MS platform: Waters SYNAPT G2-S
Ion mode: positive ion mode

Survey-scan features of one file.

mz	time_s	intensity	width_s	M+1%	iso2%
189.128	264	1.9e3	34	-	-
292.077	264	1.8e3	45	-	-
357.137	264	1.5e3	37	-	-
181.086	264	1.5e3	21	-	-
203.070	264	1.5e3	29	-	-
299.201	264	1.3e3	13	-	-
181.122	264	1.2e3	29	-	-
453.104	264	1.0e3	32	-	-
402.093	264	9.8e2	32	-	-
171.117	264	8.7e2	37	-	-
291.157	264	8.3e2	37	-	-
488.248	267	1.0e3	21	-	-
102.014	267	8.8e2	85	-	-
411.198	272	1.7e3	37	-	-
315.122	272	1.2e3	32	-	-
130.967	272	9.9e2	109	-	-
236.169	272	4.2e2	33	-	-
454.175	272	3.7e2	17	-	-
273.111	276	3.6e3	17	-	-
195.913	276	2.7e3	89	-	-
298.201	276	2.3e3	24	-	-
140.069	276	1.9e3	97	-	-
191.144	276	1.8e3	24	-	-
307.152	276	1.6e3	37	-	-
136.932	276	1.1e3	82	-	-
115.965	276	9.1e2	138	-	-
372.237	276	8.8e2	37	-	-
193.087	276	7.9e2	57	-	-
405.116	276	7.8e2	32	-	-
165.091	280	3.5e3	20	-	-
113.964	280	3.2e3	176	-	-
279.121	280	2.1e3	24	-	-
471.183	280	2.1e3	15	-	-
486.233	280	1.4e3	54	-	-
283.151	280	8.9e2	61	-	-
297.131	280	6.3e2	32	-	-
179.990	280	4.9e2	65	-	-
323.147	280	4.1e2	44	-	-
307.115	284	3.4e3	17	-	-
465.172	284	2.1e3	25	-	-
360.238	284	1.1e3	33	-	-
361.199	284	9.8e2	20	-	-
158.962	284	8.3e2	78	-	-
313.163	284	3.5e2	28	-	-
125.097	287	3.4e3	20	-	-
349.096	287	2.9e3	20	-	-
449.142	287	2.6e3	24	-	-
309.187	287	2.5e3	24	-	-
153.020	287	1.9e3	12	-	-
263.127	287	1.9e3	20	-	-
245.117	287	1.7e3	41	-	-
137.060	287	1.5e3	15	-	-
177.055	287	1.4e3	15	-	-
301.075	287	1.0e3	28	-	-
295.165	287	6.0e2	37	-	-
171.150	287	5.0e2	85	-	-
151.076	292	3.3e3	17	-	-
289.103	292	2.7e3	17	-	-
309.179	292	5.6e2	40	-	-
131.951	292	3.8e2	52	-	-
316.211	296	1.6e3	24	-	-
473.239	296	1.3e3	28	-	-
121.030	296	8.4e2	17	-	-
261.129	296	6.0e2	28	-	-
495.181	296	3.5e2	32	-	-
305.147	300	2.7e3	25	-	-
283.166	300	2.0e3	13	-	-
235.169	300	1.6e3	17	-	-
144.993	300	1.2e3	101	-	-
112.956	300	1.2e3	97	-	-
151.923	300	1.0e3	82	-	-
218.929	300	8.9e2	85	-	-
263.090	300	8.1e2	28	-	-
214.918	300	6.8e2	53	-	-
455.220	300	5.6e2	33	-	-
407.131	304	4.2e3	20	-	-
137.988	304	2.8e3	127	-	-
208.944	304	1.3e3	85	-	-
131.050	304	1.0e3	20	-	-
209.939	304	9.0e2	82	-	-
411.235	304	6.8e2	52	-	-
233.079	309	1.8e3	12	23	-
309.130	309	1.1e3	17	-	-
192.949	309	8.9e2	85	-	-
236.939	309	7.5e2	73	-	-
269.911	309	6.8e2	78	-	-
110.010	309	4.3e2	37	-	-
187.127	309	4.1e2	61	-	-
286.923	309	4.1e2	32	-	-
425.141	312	3.9e3	17	-	-
288.217	312	3.2e3	28	-	-
229.123	312	2.7e3	17	-	-
123.081	312	2.3e3	12	-	-
393.150	312	1.6e3	62	-	-
245.078	312	1.2e3	73	-	-
191.071	312	8.0e2	37	-	-
141.959	312	6.8e2	73	-	-
437.217	312	6.1e2	37	-	-
421.148	312	5.1e2	20	-	-
116.976	312	5.1e2	70	-	-
139.008	312	3.8e2	28	-	-
239.059	316	2.0e3	53	-	-
358.130	316	1.8e3	17	-	-
107.050	316	1.2e3	20	-	-
126.972	316	1.1e3	80	-	-
410.150	316	1.1e3	37	-	-
111.969	316	3.0e2	25	-	-
167.918	320	1.2e3	85	-	-
159.957	320	6.9e2	73	-	-
138.965	320	6.4e2	78	-	-
209.929	320	4.7e2	57	-	-
124.992	320	4.3e2	33	-	-
190.934	324	3.3e3	89	-	-
409.183	324	2.7e3	17	-	-
231.137	324	2.2e3	20	-	-
191.941	324	1.6e3	97	-	-
137.097	324	1.5e3	45	-	-
477.170	324	1.1e3	35	-	-
429.149	324	1.0e3	45	-	-
125.987	324	1.0e3	129	-	-
250.900	324	9.5e2	82	-	-
331.210	324	6.0e2	17	-	-
117.960	324	3.1e2	48	-	-
267.120	329	3.7e3	17	-	-
247.097	329	3.4e3	12	-	-
268.911	329	2.8e3	73	-	-
313.163	329	1.3e3	12	-	-
373.147	329	1.3e3	25	-	-
245.895	329	1.2e3	82	-	-
505.242	329	7.5e2	37	-	-
309.937	329	5.5e2	78	-	-
345.188	332	2.6e3	28	-	-
437.142	332	2.3e3	20	-	-
317.148	332	7.6e2	28	-	-
181.934	332	6.8e2	73	-	-
125.097	337	3.6e3	15	-	-
130.051	337	3.3e3	15	-	-
415.158	337	1.3e3	61	-	-
209.050	337	1.2e3	28	-	-
457.208	340	3.0e3	24	-	-
269.136	340	2.7e3	29	-	-
387.162	340	2.5e3	46	-	-
214.987	340	1.8e3	50	-	-
196.976	340	1.5e3	25	-	-
193.086	340	1.3e3	29	-	-
152.986	340	1.1e3	34	-	-
211.132	340	8.7e2	34	-	-
237.185	344	4.3e3	16	-	-
239.128	344	2.0e3	12	-	-
149.060	344	1.9e3	20	-	-
223.132	344	1.7e3	25	-	-
296.149	344	1.2e3	37	-	-
421.148	344	1.0e3	25	-	-
141.070	349	4.1e3	17	-	-
128.063	349	4.1e3	58	-	-
117.070	349	4.0e3	50	-	-
157.102	349	4.0e3	17	-	-
183.117	349	3.8e3	63	-	-
423.164	349	2.7e3	33	-	-
155.086	349	2.3e3	58	-	-
203.107	349	2.1e3	29	-	-
209.117	349	1.8e3	33	-	-
181.104	349	1.2e3	20	-	-
217.105	349	9.6e2	188	-	-
277.107	349	8.3e2	20	-	-
151.076	353	4.1e3	17	-	-
467.188	353	3.3e3	70	34	-
247.133	353	2.6e3	17	-	-
427.130	353	2.2e3	20	-	-
479.152	353	2.2e3	24	-	-
530.249	353	2.0e3	17	-	-
333.132	353	1.9e3	25	-	-
201.128	353	1.7e3	67	-	-
277.195	353	1.6e3	33	-	-
245.118	353	1.3e3	17	-	-
454.177	353	1.1e3	20	-	-
325.162	353	1.1e3	29	-	-
483.223	353	1.0e3	24	-	-
180.103	357	4.2e3	63	-	-
427.158	357	3.4e3	36	-	-
324.181	357	3.3e3	26	-	-
469.169	357	1.4e3	21	-	-
488.249	357	1.2e3	29	-	-
105.070	361	3.2e3	72	-	-
377.194	361	3.0e3	72	-	-
247.095	361	2.7e3	24	-	-
217.159	366	4.2e3	24	-	-
478.264	366	3.6e3	29	-	-
471.219	366	3.4e3	50	-	-
397.256	366	3.0e3	38	-	-
161.097	366	3.0e3	38	-	-
499.214	366	2.9e3	38	-	-
147.080	366	2.7e3	58	-	-
173.133	366	2.3e3	92	-	-
133.065	366	2.2e3	58	-	-
317.211	366	2.1e3	75	-	-
509.270	366	1.9e3	91	-	-
259.132	366	1.7e3	58	-	-
297.182	370	4.1e3	33	-	-
221.154	370	3.7e3	75	-	-
305.186	370	3.4e3	38	-	-
572.305	370	3.3e3	45	-	-
233.153	370	2.9e3	71	-	-
325.199	370	2.8e3	41	-	-
439.157	370	2.3e3	29	-	-
351.215	370	2.2e3	75	-	-
381.094	370	2.1e3	24	-	-
135.081	370	1.8e3	72	-	-
231.138	370	1.8e3	62	-	-
121.065	370	1.4e3	58	-	-
141.019	370	1.3e3	29	-	-
173.096	370	1.2e3	55	-	-
177.128	373	4.2e3	16	-	-
526.266	373	4.0e3	21	-	-
429.172	373	3.6e3	26	-	-
107.086	373	3.3e3	72	-	-
109.102	373	2.6e3	71	-	-
203.144	373	2.6e3	83	-	-
249.148	373	2.3e3	50	-	-
171.117	378	4.3e3	26	-	-
395.240	378	4.0e3	67	-	-
185.133	378	2.8e3	92	-	-
157.101	378	2.8e3	41	-	-
175.148	378	2.6e3	87	-	-
211.148	378	2.5e3	24	-	-
129.069	378	2.5e3	84	-	-
189.128	378	1.7e3	75	-	-
371.204	378	1.7e3	38	-	-
369.189	378	1.2e3	34	-	-
425.178	382	3.3e3	37	-	-
319.153	382	3.2e3	45	-	-
509.235	382	3.0e3	75	-	-
401.214	382	3.0e3	46	-	-
487.251	382	2.7e3	29	-	-
175.112	382	2.2e3	54	-	-
335.147	382	2.2e3	38	-	-
531.275	382	2.2e3	33	-	-
525.230	382	1.8e3	45	-	-
447.162	382	1.4e3	43	-	-
229.158	387	3.6e3	29	-	-
273.185	387	3.5e3	26	-	-
247.169	387	3.5e3	62	-	-
478.205	387	3.4e3	29	-	-
167.086	387	3.3e3	26	-	-
303.158	387	3.2e3	33	-	-
165.070	387	2.9e3	21	-	-
411.235	387	2.9e3	41	-	-
130.050	387	2.5e3	43	-	-
219.138	387	2.2e3	72	-	-
205.123	387	2.2e3	67	-	-
177.164	387	2.2e3	46	-	-
351.178	387	2.0e3	58	-	-
333.168	387	1.8e3	50	-	-
163.113	387	1.6e3	58	-	-
277.216	390	3.8e3	34	-	-
337.163	390	3.5e3	55	-	-
443.189	390	3.3e3	21	-	-
531.219	390	3.1e3	33	-	-
363.179	390	2.9e3	58	-	-
353.230	390	2.6e3	33	-	-
395.205	390	2.5e3	50	-	-
393.189	390	2.3e3	34	-	-
152.063	390	2.0e3	41	-	-
423.199	390	1.7e3	41	-	-
241.195	390	1.4e3	74	-	-
553.261	395	4.2e3	50	-	-
321.168	395	4.0e3	62	-	-
433.182	395	3.7e3	50	-	-
289.142	395	3.0e3	38	-	-
249.185	395	2.6e3	67	-	-
512.255	395	2.4e3	46	-	-
149.133	395	2.2e3	84	-	-
581.293	395	1.9e3	16	-	-
349.162	395	1.5e3	29	-	-
339.178	399	4.2e3	34	-	-
367.174	399	2.4e3	41	-	-
261.184	399	2.2e3	33	-	-
428.279	403	3.3e3	24	-	-
527.281	403	3.1e3	21	-	-
118.066	403	2.8e3	83	-	-
547.360	403	2.7e3	34	-	-
307.189	403	2.7e3	62	-	-
543.315	403	2.5e3	34	-	-
277.178	403	2.5e3	43	-	-
305.173	403	2.4e3	58	-	-
289.180	403	2.3e3	58	-	-
549.376	403	2.1e3	29	-	-
291.157	403	2.0e3	75	-	-
301.142	403	1.8e3	55	-	-
287.163	403	1.4e3	41	-	-
365.230	403	1.3e3	29	-	-
354.135	407	4.1e3	29	-	-
147.117	407	3.9e3	67	-	-
495.221	407	3.9e3	36	-	-
393.225	407	3.9e3	62	-	-
539.281	407	3.6e3	29	-	-
119.086	407	3.5e3	80	-	-
309.168	407	3.0e3	71	-	-
425.214	407	2.9e3	41	-	-
545.343	407	2.8e3	33	-	-
321.205	407	2.1e3	26	-	-
283.171	407	2.1e3	34	-	-
563.352	407	2.1e3	29	-	-
649.354	407	1.7e3	29	-	-
336.157	407	1.4e3	29	-	-
361.236	407	1.3e3	46	-	-
517.240	407	1.3e3	46	-	-
417.223	407	1.2e3	45	-	-
236.168	407	8.7e2	46	-	-
339.268	411	4.3e3	12	-	-
634.356	411	2.9e3	43	-	-
549.304	411	2.6e3	38	-	-
347.184	411	2.5e3	58	-	-
269.226	411	2.4e3	26	-	-
501.205	411	2.3e3	26	-	-
587.282	411	2.1e3	22	-	-
301.216	411	2.1e3	41	-	-
243.210	411	1.8e3	26	-	-
307.152	411	1.8e3	55	-	-
419.203	411	1.5e3	17	-	-
451.231	411	1.4e3	21	-	-
303.195	411	1.3e3	41	-	-
433.221	411	1.1e3	36	-	-
279.194	411	8.3e2	34	-	-
377.230	416	3.9e3	33	-	-
172.976	416	3.6e3	29	-	-
193.122	416	3.3e3	71	-	-
427.231	416	3.0e3	13	-	-
232.997	416	3.0e3	62	-	-
215.180	416	2.6e3	45	-	-
381.316	416	2.3e3	25	-	-
507.219	416	2.1e3	55	-	-
373.199	416	2.0e3	55	-	-
335.221	416	1.7e3	58	-	-
333.205	416	1.5e3	58	-	-
265.142	416	1.4e3	37	-	-
319.227	416	1.4e3	61	-	-
305.247	416	1.1e3	33	-	-
426.192	420	3.7e3	29	-	-
405.261	420	3.7e3	29	-	-
384.274	420	3.5e3	33	-	-
541.299	420	3.3e3	25	43	-
337.199	420	3.0e3	50	-	-
217.122	420	2.9e3	96	-	-
403.246	420	2.9e3	12	-	-
251.163	420	2.8e3	58	-	-
567.276	420	2.4e3	17	-	-
263.201	420	2.3e3	17	-	-
375.214	420	2.2e3	38	-	-
291.231	420	2.1e3	25	-	-
523.287	420	1.9e3	46	-	-
463.193	424	3.1e3	46	-	-
467.224	424	2.9e3	41	-	-
537.266	424	2.9e3	55	-	-
481.239	424	2.2e3	25	-	-
493.240	424	1.7e3	53	-	-
457.240	424	1.5e3	37	-	-
331.188	424	1.3e3	38	-	-
525.302	424	1.3e3	32	-	-
271.242	424	1.1e3	29	-	-
479.273	428	4.2e3	33	-	-
321.257	428	2.4e3	29	-	-
331.151	428	1.2e3	24	-	-
527.320	428	1.1e3	24	-	-
491.223	428	7.5e2	16	-	-
345.167	428	5.4e2	36	-	-
301.076	432	3.9e3	20	-	-
279.093	432	3.3e3	16	-	-
471.251	432	1.8e3	20	-	-
491.261	432	1.7e3	29	-	-
469.277	432	1.7e3	29	-	-
477.245	432	1.1e3	29	-	-
469.241	436	3.5e3	41	39	-
455.263	436	3.2e3	20	-	-
533.310	436	1.6e3	17	-	-
481.276	436	1.0e3	29	-	-
315.195	436	8.9e2	20	-	-
359.219	436	8.6e2	44	-	-
503.262	436	6.2e2	32	-	-
495.256	440	3.3e3	17	-	-
271.189	440	2.9e3	12	-	-
140.069	440	2.1e3	54	-	-
483.255	440	1.6e3	20	-	-
144.993	440	7.4e2	49	-	-
125.987	440	6.2e2	45	-	-
363.210	440	4.4e2	40	-	-
139.989	445	2.5e3	148	-	-
551.281	445	1.3e3	37	-	-
361.197	445	1.0e3	20	-	-
175.113	445	8.3e2	25	-	-
421.256	445	6.3e2	28	-	-
559.250	448	4.3e3	17	-	-
471.231	448	1.9e3	20	-	-
149.024	448	1.1e3	20	-	-
389.230	448	5.4e2	20	-	-
483.293	448	5.2e2	25	-	-
519.291	448	4.3e2	40	-	-
287.200	453	3.6e3	12	-	-
537.302	453	2.6e3	20	-	-
317.173	453	1.9e3	28	-	-
